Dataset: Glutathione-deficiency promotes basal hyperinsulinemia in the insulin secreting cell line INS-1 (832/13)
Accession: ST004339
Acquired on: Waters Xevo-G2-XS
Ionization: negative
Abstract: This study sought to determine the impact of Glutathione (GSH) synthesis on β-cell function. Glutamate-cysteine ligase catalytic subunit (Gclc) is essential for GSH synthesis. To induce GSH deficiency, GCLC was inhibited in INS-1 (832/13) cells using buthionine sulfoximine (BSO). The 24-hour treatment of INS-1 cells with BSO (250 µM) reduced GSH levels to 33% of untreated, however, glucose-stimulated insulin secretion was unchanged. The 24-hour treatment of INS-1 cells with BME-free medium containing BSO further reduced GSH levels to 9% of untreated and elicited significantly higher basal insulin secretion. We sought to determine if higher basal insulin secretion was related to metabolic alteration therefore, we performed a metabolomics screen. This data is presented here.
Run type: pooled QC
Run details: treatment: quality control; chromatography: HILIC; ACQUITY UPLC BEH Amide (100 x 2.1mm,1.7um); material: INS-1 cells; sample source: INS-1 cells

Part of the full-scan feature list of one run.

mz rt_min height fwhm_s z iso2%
784.511 2.92 9.4e3 9 1 -
841.525 2.92 7.9e3 7 1 -
881.818 2.93 1.3e4 4 - -
879.506 2.93 1.0e4 8 1 -
987.507 2.93 6.7e3 7 1 -
699.493 2.93 5.6e3 18 1 -
871.543 2.93 6.5e4 7 1 19
888.562 2.93 4.8e4 7 - -
500.503 2.93 2.1e4 3 - -
466.293 2.93 1.5e4 5 1 -
516.287 2.93 1.5e4 4 1 35
242.959 2.93 1.1e4 8 - -
905.483 2.93 9.2e3 3 - -
845.542 2.93 8.7e3 7 1 -
989.526 2.93 6.9e3 6 1 28
303.232 2.93 5.8e3 4 - -
464.312 2.94 2.8e4 2 1 -
558.234 2.94 2.5e4 1 1 39
606.326 2.94 5.5e3 3 - -
602.300 2.94 1.8e4 2 1 -
943.496 2.94 6.8e3 7 1 38
584.347 2.94 5.4e3 1 1 -
300.066 2.94 5.3e3 28 - -
604.308 2.95 1.1e4 3 1 -
941.489 2.95 5.5e3 7 1 -
538.264 2.95 2.8e4 3 1 32
302.928 2.95 2.0e4 17 - -
858.192 2.95 1.0e4 3 - -
265.046 2.95 6.7e3 7 - -
857.815 2.96 8.8e4 5 1 4
858.057 2.96 2.4e4 4 1 -
529.306 2.96 2.4e4 2 - -
462.297 2.96 2.3e4 2 1 -
298.068 2.96 7.1e3 6 - -
241.964 2.96 5.8e3 3 - -
578.299 2.96 7.2e4 2 1 42
307.112 2.96 1.2e4 3 - -
283.263 2.96 9.3e3 4 - -
938.596 2.96 5.5e3 3 - -
536.250 2.97 1.4e4 4 1 -
498.260 2.97 1.2e4 3 1 -
934.583 2.97 1.1e4 3 - -
936.592 2.97 9.8e3 3 - -
905.475 2.97 9.6e3 5 1 -
306.161 2.97 8.1e3 2 - -
478.515 2.97 7.8e3 3 - -
503.274 2.97 1.2e4 3 - -
281.247 2.97 6.6e3 4 - -
504.267 2.98 1.4e4 2 - -
277.155 2.98 1.0e4 6 - -
267.063 2.98 7.5e3 3 - -
261.134 2.98 7.9e3 3 - -
436.281 2.99 3.7e4 2 1 -
829.487 2.99 1.3e4 6 - -
949.501 2.99 6.5e3 8 - -
310.093 2.99 5.8e3 16 - -
476.278 3.00 4.4e4 3 1 -
494.323 3.00 8.3e3 2 - -
265.049 3.00 7.3e3 3 - -
952.591 3.00 2.4e4 3 1 -
950.578 3.00 1.9e4 2 1 -
346.069 3.00 1.2e4 32 - -
265.046 3.00 7.6e3 10 - -
830.495 3.00 6.0e3 4 - -
847.535 3.00 5.9e3 6 - -
241.964 3.00 5.8e3 2 - -
554.303 3.01 6.0e4 2 1 -
504.307 3.01 5.1e4 2 - -
505.303 3.01 1.4e4 5 - -
544.309 3.01 6.9e3 2 - -
928.592 3.01 3.9e4 3 1 14
926.576 3.01 3.2e4 3 1 -
264.090 3.01 8.1e3 2 - -
831.503 3.02 3.2e4 7 - -
510.234 3.02 7.8e3 4 1 38
924.558 3.02 2.3e4 2 1 -
480.528 3.02 6.7e3 2 - -
528.285 3.04 5.4e4 3 1 -
900.559 3.04 1.5e4 3 1 30
398.265 3.04 1.2e4 5 1 -
249.122 3.04 9.6e3 3 - -
292.206 3.04 7.3e3 4 - -
291.203 3.04 6.0e3 3 - -
529.287 3.04 1.3e4 4 - -
524.277 3.06 3.7e4 2 1 -
450.261 3.06 2.3e4 4 1 -
863.561 3.06 1.8e4 24 1 -
526.289 3.06 1.2e4 2 - -
242.962 3.06 1.1e4 10 - -
834.822 3.06 1.0e4 3 - -
260.919 3.06 6.9e3 25 - -
303.959 3.06 6.1e3 4 - -
282.956 3.06 5.2e3 9 - -
500.276 3.07 7.6e4 3 1 -
838.556 3.07 3.9e4 6 1 10
301.931 3.08 1.2e4 30 - -
296.099 3.08 1.1e4 6 - -
214.913 3.08 6.5e3 15 - -
379.908 3.08 6.4e3 27 - -
406.901 3.08 6.3e3 27 1 19
344.974 3.08 5.9e3 35 - -
346.934 3.08 5.6e3 36 1 -
302.957 3.08 9.3e4 5 - -
140.984 3.08 7.4e4 7 - -
140.256 3.08 3.9e4 6 - -
95.933 3.08 3.6e4 7 - -
304.954 3.08 1.5e4 6 - -
140.768 3.08 8.8e3 4 - -
538.263 3.08 5.6e3 3 1 -
96.941 3.08 5.4e3 7 - -
820.518 3.08 5.2e3 8 - -
812.542 3.09 2.0e4 7 1 -
893.556 3.09 1.8e4 2 1 -
502.270 3.09 1.6e4 2 1 32
258.056 3.09 1.5e4 3 - -
224.067 3.09 1.4e4 3 - -
783.501 3.09 5.5e3 7 - -
895.567 3.10 1.9e4 3 1 -
935.571 3.10 9.6e3 3 1 97
869.550 3.11 5.1e4 3 1 -
907.536 3.11 5.8e4 2 1 -
867.540 3.11 3.6e4 2 1 -
843.542 3.12 2.4e4 3 1 25
476.278 3.12 1.3e4 2 1 -
884.220 3.12 1.1e4 2 - -
883.837 3.13 9.0e4 2 1 -
285.127 3.13 4.4e4 3 1 -
886.099 3.13 3.3e4 2 1 -
884.081 3.13 2.7e4 2 1 -
843.535 3.13 2.6e4 3 1 24
943.501 3.13 1.5e4 3 1 43
786.528 3.13 1.5e4 6 1 -
886.237 3.13 1.3e4 1 1 -
758.498 3.13 1.0e4 5 1 -
989.524 3.13 9.8e3 3 1 27
941.490 3.13 9.4e3 3 1 -
979.468 3.13 9.0e3 3 1 71
987.511 3.13 7.3e3 3 1 -
235.074 3.13 6.1e3 7 - -
871.542 3.13 4.6e4 2 1 25
235.077 3.13 6.0e3 4 - -
788.542 3.13 5.3e3 8 1 31
452.276 3.14 4.0e4 2 - -
760.513 3.14 1.1e4 6 1 18
857.815 3.15 6.4e4 2 1 3
855.504 3.15 5.3e4 3 1 -
858.056 3.15 1.7e4 2 - -
915.475 3.15 8.9e3 2 1 58
189.033 3.15 6.3e3 3 - -
961.499 3.15 5.4e3 3 - -
732.482 3.15 5.3e3 6 1 -
450.262 3.16 9.7e3 2 - -
845.526 3.16 6.8e3 3 1 -
262.088 3.16 5.9e3 3 - -
861.549 3.16 9.2e4 3 1 -
232.925 3.16 7.0e3 16 - -
829.487 3.17 8.5e3 3 1 -
518.295 3.17 8.3e3 3 1 -
831.505 3.17 2.9e4 3 - -
847.536 3.17 7.2e3 3 1 -
267.063 3.17 5.7e3 8 - -
398.265 3.18 1.5e4 2 1 -
352.127 3.19 1.4e4 3 - -
237.093 3.19 5.5e3 4 - -
255.212 3.19 3.1e4 3 - -
805.487 3.19 2.1e4 3 - -
254.209 3.19 1.7e4 3 - -
243.169 3.19 1.7e4 4 - -
227.069 3.19 9.9e3 4 1 -
392.219 3.19 8.4e3 3 1 -
261.054 3.20 2.6e4 3 - -
227.066 3.20 9.2e3 3 1 -
809.511 3.20 7.1e3 4 - -
807.502 3.20 5.2e4 3 - -
302.928 3.20 2.2e4 16 - -
265.049 3.20 1.4e4 3 - -
277.186 3.21 1.8e4 2 - -
276.184 3.21 1.1e4 2 - -
402.041 3.21 8.1e3 6 1 -
327.265 3.21 7.8e3 4 - -
327.134 3.22 1.2e4 3 1 -
366.067 3.22 1.0e4 6 1 -
779.471 3.22 8.9e3 4 1 -
248.021 3.23 9.0e3 3 - -
473.145 3.24 1.6e4 2 1 -
266.034 3.24 1.5e4 5 - -
248.024 3.24 8.8e3 6 - -
301.157 3.24 5.9e3 7 - -
271.165 3.25 6.2e3 4 - -
261.127 3.25 1.0e4 2 - -
272.163 3.25 5.7e3 3 - -
271.161 3.26 6.6e3 3 - -
387.165 3.27 1.7e4 2 - -
343.175 3.27 5.5e3 3 - -
576.341 3.28 2.0e4 2 1 7
388.105 3.28 9.4e3 3 1 43
668.436 3.28 8.1e3 2 1 -
723.407 3.28 7.6e3 3 1 -
156.041 3.28 7.1e3 5 - -
224.104 3.28 6.3e3 2 - -
308.140 3.28 2.9e4 3 1 8
388.109 3.28 9.5e3 3 - -
282.956 3.28 6.5e3 8 - -
188.083 3.30 1.4e4 3 - -
237.090 3.30 9.4e3 9 - -
318.203 3.30 5.8e3 2 - -
674.387 3.31 1.6e4 2 1 -
549.104 3.31 1.4e4 2 1 -
514.284 3.32 8.2e4 2 1 7
485.093 3.32 7.9e3 3 - -
349.149 3.32 7.5e3 2 - -
301.120 3.32 5.3e3 3 - -
180.051 3.34 6.2e3 4 - -
393.196 3.34 9.0e3 3 - -
146.865 3.34 6.4e3 17 - -
448.520 3.35 3.1e4 1 - -
261.054 3.35 8.7e3 3 - -
314.101 3.35 6.9e3 9 - -
448.694 3.35 6.8e3 1 - -
181.050 3.35 5.5e3 3 - -
128.890 3.35 6.4e4 16 1 -
229.156 3.35 1.7e4 3 1 -
239.188 3.36 6.8e4 2 - -
238.186 3.36 1.5e4 2 - -
553.122 3.36 5.5e3 4 1 45
218.091 3.36 1.2e4 2 - -
337.133 3.36 8.2e3 2 - -
144.869 3.36 6.0e3 17 - -
135.030 3.36 5.6e3 5 - -
130.888 3.37 8.1e4 16 1 35
268.075 3.37 2.3e4 5 - -
293.151 3.37 2.1e4 3 1 -
235.146 3.37 1.8e4 2 - -
277.107 3.37 1.1e4 2 - -
365.163 3.37 3.1e4 2 1 -
308.201 3.37 2.7e4 3 - -
307.198 3.37 1.9e4 3 - -
235.143 3.37 1.6e4 4 - -
358.196 3.37 6.0e3 2 - -
453.190 3.37 5.2e3 3 - -
359.170 3.38 1.8e4 2 - -
260.069 3.38 1.5e4 4 - -
306.193 3.38 6.1e3 4 - -
416.190 3.38 1.2e4 2 1 -
257.145 3.38 7.8e3 2 - -
313.120 3.38 5.5e3 4 - -
178.017 3.38 5.2e3 2 - -
201.071 3.39 7.0e4 2 1 6
287.143 3.39 5.1e4 2 - -
124.989 3.39 3.5e4 2 - -
265.049 3.39 2.4e4 1 - -
284.046 3.39 1.9e4 2 - -
153.998 3.39 1.8e4 2 - -
300.039 3.39 1.8e4 2 - -
297.076 3.39 1.7e4 2 - -
158.027 3.39 1.4e4 2 - -
106.980 3.39 1.2e4 2 - -
226.039 3.39 9.3e3 1 - -
227.066 3.39 8.8e3 9 - -
154.946 3.39 8.5e3 15 - -
79.956 3.39 8.4e3 2 - -
459.257 3.39 5.4e3 3 - -
124.006 3.39 5.3e3 2 - -
309.100 3.39 4.6e4 2 - -
343.212 3.39 1.9e4 3 1 -
337.060 3.39 1.8e4 2 1 35
276.103 3.39 1.5e4 4 - -
258.052 3.39 1.1e4 9 - -
488.087 3.39 7.4e3 3 - -
310.100 3.39 6.2e3 6 - -
252.088 3.39 6.1e3 2 - -
236.023 3.39 5.8e3 1 - -
224.168 3.40 2.2e4 3 - -
137.986 3.40 1.5e4 2 - -
329.092 3.40 1.1e4 3 1 15
225.172 3.40 5.0e4 3 - -
210.017 3.40 5.0e4 2 - -
197.956 3.40 2.3e4 3 - -
222.990 3.40 2.0e4 3 - -
380.905 3.40 1.3e4 3 1 16
199.954 3.40 1.1e4 3 - -
256.119 3.40 9.0e3 2 - -
252.940 3.40 7.1e3 3 1 -
282.956 3.40 5.9e3 6 - -
276.930 3.41 3.1e4 3 1 -
257.924 3.41 3.1e4 3 - -
312.907 3.41 2.8e4 5 - -
259.921 3.41 2.2e4 3 - -
330.918 3.41 2.0e4 3 1 46
300.968 3.41 1.7e4 25 - -
260.919 3.41 1.4e4 4 - -
214.913 3.41 1.4e4 5 1 -
404.941 3.41 7.1e3 31 1 -
275.933 3.41 6.4e3 2 - -
336.898 3.41 6.1e3 34 - -
311.912 3.41 5.8e3 5 - -
314.905 3.41 1.1e4 5 - -
313.906 3.41 6.7e3 5 - -
471.138 3.41 5.2e3 13 - -
232.925 3.42 1.4e4 16 1 -
275.090 3.42 1.7e4 3 - -
194.048 3.42 1.3e4 3 - -
293.179 3.43 1.0e4 3 - -
172.956 3.43 8.7e3 13 - -
292.178 3.43 6.9e3 2 - -
300.066 3.43 6.7e3 4 - -
250.980 3.43 5.3e3 4 - -
371.103 3.43 3.2e4 8 1 -
253.071 3.43 9.6e3 3 - -
243.134 3.43 8.2e3 3 - -
540.177 3.43 7.2e3 19 - -
222.043 3.43 5.2e3 1 - -
407.278 3.44 7.0e4 3 1 -
221.128 3.44 8.6e3 4 - -
223.039 3.45 2.6e4 3 - -
164.837 3.45 1.0e4 38 - -
442.140 3.45 1.0e4 12 1 -
400.101 3.45 7.9e3 10 1 -
281.092 3.45 5.4e3 3 - -
249.054 3.45 3.6e4 3 1 -
337.132 3.45 3.2e4 3 1 -
219.045 3.45 2.3e4 3 - -
162.041 3.45 2.0e4 8 - -
208.933 3.45 1.6e4 4 - -
469.140 3.45 1.3e4 10 1 -
373.101 3.45 1.3e4 9 1 -
182.012 3.45 6.9e3 2 - -
277.087 3.45 5.7e3 2 - -
210.930 3.46 7.9e3 4 - -
421.268 3.46 5.2e3 5 - -
496.397 3.46 6.5e3 3 1 -
311.101 3.46 5.4e3 2 - -
345.251 3.47 7.4e3 3 - -
344.250 3.47 5.7e3 4 - -
348.053 3.48 1.3e4 5 1 39
155.910 3.49 2.4e4 8 - -
157.907 3.49 1.9e4 8 - -
275.086 3.49 6.0e3 2 - -
222.076 3.50 1.8e4 3 - -
261.054 3.50 7.2e3 12 - -
258.056 3.50 6.8e3 3 - -
300.041 3.50 6.2e3 2 - -
295.104 3.50 9.1e3 4 1 35
276.978 3.50 6.4e3 5 - -
221.058 3.51 8.7e3 2 - -
468.367 3.51 7.9e3 3 1 -
329.164 3.51 1.2e4 3 - -
293.179 3.51 7.0e3 4 - -
325.197 3.51 5.9e3 5 1 -
164.071 3.52 6.0e4 3 1 -
330.168 3.52 1.5e4 4 - -
118.039 3.52 5.2e3 10 - -
407.278 3.52 3.4e4 4 1 4
184.926 3.52 5.3e3 6 - -
208.061 3.53 1.4e4 4 1 -
182.929 3.53 1.2e4 5 - -
250.148 3.54 7.1e4 3 - -
207.161 3.54 3.9e4 3 - -
206.159 3.54 1.7e4 3 - -
249.145 3.54 9.7e3 1 - -
197.129 3.54 7.3e3 3 1 -
253.155 3.54 7.0e3 3 - -
227.069 3.54 6.2e3 5 - -
597.182 3.54 3.3e4 6 1 44
555.351 3.54 9.0e3 5 1 8
147.031 3.56 2.4e4 19 - -
134.893 3.56 6.2e3 15 - -
223.039 3.57 2.4e4 3 - -
186.044 3.58 2.5e4 2 - -
89.022 3.58 7.1e3 3 - -
270.972 3.58 6.8e3 3 - -
89.024 3.59 6.4e3 2 - -
132.011 3.59 1.3e4 3 - -
213.077 3.61 5.1e4 58 - -
212.223 3.61 2.3e4 55 - -
212.339 3.61 5.5e3 38 - -
214.071 3.65 1.9e4 52 - -
189.033 3.67 1.2e4 3 - -
155.045 3.67 9.9e3 3 - -
207.112 3.68 8.3e3 4 - -
568.268 3.69 9.2e3 3 1 -
570.282 3.69 5.3e3 7 1 -
269.108 3.70 5.7e3 3 - -
197.807 3.71 7.1e3 26 - -
619.286 3.71 5.2e3 3 1 -
195.810 3.71 5.5e3 26 - -
524.297 3.72 2.1e4 7 1 5
263.399 3.73 7.0e3 2 - -
549.202 3.74 1.8e4 2 1 14
321.064 3.74 1.3e4 3 1 36
348.083 3.74 1.1e4 3 1 10
431.227 3.74 7.7e3 4 1 7
522.282 3.74 6.6e3 7 1 -
142.049 3.74 2.0e4 3 1 -
130.086 3.74 1.3e4 7 1 -
531.155 3.75 1.5e4 2 1 11
174.076 3.75 1.0e4 3 1 -
189.040 3.76 1.2e4 3 - -
167.081 3.76 7.8e3 3 1 -
436.105 3.76 7.0e3 3 - -
